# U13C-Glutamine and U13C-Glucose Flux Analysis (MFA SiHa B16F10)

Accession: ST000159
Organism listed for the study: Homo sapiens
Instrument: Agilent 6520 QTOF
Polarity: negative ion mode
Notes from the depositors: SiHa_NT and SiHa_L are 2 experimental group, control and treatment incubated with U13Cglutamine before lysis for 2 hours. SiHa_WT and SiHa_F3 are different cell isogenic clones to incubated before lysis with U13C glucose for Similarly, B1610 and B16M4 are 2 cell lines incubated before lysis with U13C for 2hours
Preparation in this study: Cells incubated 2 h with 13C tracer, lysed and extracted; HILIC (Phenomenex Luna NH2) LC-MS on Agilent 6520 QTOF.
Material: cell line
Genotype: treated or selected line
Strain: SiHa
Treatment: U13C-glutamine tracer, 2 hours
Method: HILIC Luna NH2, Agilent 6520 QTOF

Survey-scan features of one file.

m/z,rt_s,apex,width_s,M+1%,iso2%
390.148,309,3.2e3,42,-,-
921.633,309,1.3e3,42,-,-
353.049,309,1.1e3,26,-,-
209.079,309,9.8e2,20,-,-
818.563,310,2.9e3,51,45,-
330.113,310,1.9e3,25,-,-
227.997,310,1.4e3,25,-,-
793.544,310,1.3e3,29,-,-
291.100,310,1.1e3,13,-,-
351.132,311,2.7e3,48,-,-
465.167,311,2.1e3,19,-,-
253.214,311,1.2e3,16,-,-
901.581,311,1.0e3,27,71,-
261.058,312,1.5e3,13,-,-
740.521,312,1.4e3,37,-,-
277.152,312,1.0e3,16,-,-
247.045,313,2.3e3,19,-,-
429.158,313,1.7e3,41,-,-
275.104,313,1.2e3,22,-,-
274.053,313,9.8e2,14,-,-
341.116,313,9.3e2,7,-,-
329.110,314,2.6e3,45,-,-
890.583,314,2.1e3,31,-,-
415.153,314,2.0e3,45,-,-
205.081,314,1.5e3,10,-,-
256.101,314,1.3e3,19,-,-
103.055,314,1.1e3,40,-,-
391.158,315,1.0e3,17,-,-
193.054,316,2.8e3,205,-,-
338.037,316,1.6e3,57,-,-
212.079,316,1.6e3,46,-,-
413.128,316,1.0e3,36,-,-
282.038,317,2.4e3,48,-,-
360.119,317,1.9e3,78,-,-
142.065,317,1.4e3,45,-,-
443.134,317,1.2e3,41,-,-
284.036,317,9.8e2,27,-,-
335.109,318,1.6e3,36,-,-
377.074,318,1.5e3,20,-,-
400.119,318,1.0e3,11,-,-
197.022,319,9.5e2,34,-,-
351.039,320,2.8e3,9,-,-
292.077,320,1.2e3,7,-,-
188.034,320,1.2e3,19,-,-
222.022,320,1.0e3,12,-,-
888.578,321,1.5e3,7,-,-
422.181,321,1.4e3,21,-,-
401.121,321,1.4e3,42,-,-
332.116,321,1.2e3,14,-,-
352.075,322,1.7e3,10,-,-
230.045,322,9.7e2,20,-,-
246.074,325,2.6e3,65,-,-
275.108,325,1.2e3,13,-,-
406.150,326,1.9e3,11,-,-
330.113,326,1.4e3,12,-,-
205.077,326,1.2e3,11,-,-
398.123,326,1.0e3,12,-,-
372.112,326,1.0e3,9,-,-
168.059,327,1.2e3,8,-,-
117.021,327,1.0e3,9,-,-
129.088,328,1.4e3,27,-,-
299.075,328,1.3e3,11,-,-
241.035,328,1.2e3,26,-,-
243.082,329,1.1e3,11,-,-
887.583,329,1.1e3,12,-,-
152.041,330,1.2e3,32,-,-
243.078,330,1.1e3,11,-,-
372.107,331,1.5e3,19,-,-
302.099,331,9.4e2,44,-,-
334.144,332,1.2e3,23,-,-
311.143,332,1.0e3,23,-,-
150.042,333,1.9e3,30,-,-
599.312,334,1.4e3,12,-,-
824.579,334,1.0e3,34,-,-
117.018,334,1.0e3,54,-,-
303.128,335,1.2e3,5,-,-
152.039,336,1.6e3,8,-,-
199.168,336,1.1e3,41,-,-
352.077,337,2.1e3,7,-,-
330.108,337,1.4e3,4,-,-
319.103,337,1.3e3,12,-,-
844.578,338,1.4e3,42,-,-
775.549,340,1.6e3,47,-,-
842.588,341,3.0e3,72,-,-
292.072,341,1.5e3,22,-,-
778.559,341,1.3e3,59,-,-
432.147,341,1.2e3,42,-,-
404.104,341,1.1e3,46,-,-
243.082,342,1.3e3,8,-,-
334.141,342,1.1e3,11,-,-
173.097,343,1.0e3,23,-,-
752.532,343,9.6e2,33,-,-
774.547,344,2.6e3,51,-,-
285.042,344,1.3e3,12,-,-
188.035,344,1.0e3,30,-,-
294.112,344,9.3e2,12,-,-
776.561,345,1.4e3,16,-,-
261.057,346,2.0e3,57,-,-
599.231,346,1.3e3,39,-,-
168.059,346,1.1e3,13,-,-
275.105,347,1.5e3,63,-,-
351.034,347,1.4e3,18,-,-
597.305,347,9.8e2,17,-,-
257.039,347,9.3e2,9,-,-
350.090,348,1.6e3,29,-,-
776.567,348,1.4e3,42,-,-
230.046,350,1.2e3,28,-,-
392.294,350,1.1e3,7,-,-
436.159,351,1.9e3,46,-,-
404.109,351,1.0e3,9,-,-
268.103,352,1.5e3,34,-,-
241.076,352,1.1e3,12,-,-
804.575,354,3.0e3,47,48,-
843.590,354,1.5e3,68,-,-
826.589,354,1.1e3,49,-,-
546.131,354,9.5e2,10,-,-
319.101,355,1.3e3,10,-,-
222.017,355,1.1e3,23,-,-
282.034,356,1.1e3,24,-,-
212.076,356,9.6e2,9,-,-
806.561,358,1.4e3,50,51,-
247.044,358,1.3e3,14,-,-
360.123,358,1.0e3,11,-,-
868.601,359,1.5e3,63,60,-
225.073,359,1.3e3,6,-,-
225.070,362,1.2e3,15,-,-
369.120,362,1.2e3,17,-,-
341.109,364,9.6e2,46,-,-
831.593,364,9.5e2,46,-,-
372.109,365,1.2e3,20,-,-
662.227,366,1.5e3,63,-,-
468.157,366,1.3e3,37,-,-
852.604,366,1.2e3,25,-,-
844.580,367,1.4e3,23,-,-
284.266,367,1.3e3,103,-,-
131.086,367,1.2e3,15,-,-
465.169,368,1.9e3,44,39,-
430.061,369,1.6e3,30,-,-
125.018,369,1.0e3,14,-,-
830.589,371,1.7e3,45,-,-
272.102,371,1.1e3,36,-,-
129.090,371,1.0e3,30,-,-
216.033,371,9.8e2,6,-,-
468.152,372,1.6e3,60,-,-
292.893,372,1.0e3,10,-,-
852.604,373,1.2e3,21,48,-
174.955,375,1.9e3,131,-,-
344.132,375,1.7e3,11,-,-
465.164,375,1.6e3,10,-,-
233.044,375,1.3e3,19,-,-
383.139,375,1.2e3,16,-,-
120.036,376,1.7e3,8,-,-
399.110,377,1.2e3,8,-,-
146.080,377,1.1e3,59,-,-
776.572,379,1.1e3,23,-,-
131.089,379,1.1e3,14,-,-
383.146,379,1.0e3,12,-,-
336.897,380,1.5e3,101,-,-
225.075,380,1.3e3,20,-,-
442.134,381,1.2e3,6,-,-
284.269,381,1.1e3,8,-,-
326.032,382,2.8e3,4,-,-
156.946,382,1.2e3,54,-,-
174.061,382,1.1e3,8,-,-
285.044,383,1.5e3,24,-,-
329.102,383,1.1e3,16,-,-
388.814,383,1.0e3,48,-,-
232.923,384,2.1e3,92,-,-
242.171,384,1.7e3,32,-,-
194.938,384,1.4e3,64,-,-
146.080,384,1.2e3,40,-,-
216.040,385,1.0e3,7,-,-
398.121,386,1.3e3,38,-,-
286.101,386,1.2e3,11,-,-
216.037,386,1.1e3,21,-,-
171.134,387,1.4e3,30,-,-
233.045,387,1.2e3,48,-,-
182.052,387,1.1e3,12,-,-
691.975,387,9.8e2,84,-,-
263.027,387,9.7e2,8,-,-
136.936,388,3.1e3,132,-,-
331.266,388,2.2e3,52,-,-
599.316,388,1.6e3,72,41,-
392.290,388,1.6e3,130,-,-
143.106,388,1.6e3,132,-,-
465.169,389,1.8e3,25,-,-
389.307,389,1.3e3,226,-,-
736.526,389,1.1e3,49,75,-
176.982,391,1.4e3,76,-,-
173.090,391,1.4e3,9,-,-
241.074,391,1.1e3,31,-,-
209.066,391,9.6e2,11,-,-
428.107,392,1.3e3,14,-,-
325.031,392,1.1e3,13,-,-
353.082,392,1.1e3,13,-,-
377.088,393,2.0e3,10,-,-
192.986,394,1.0e3,36,-,-
249.031,395,2.2e3,10,-,-
155.946,395,1.7e3,131,-,-
186.973,395,1.0e3,54,-,-
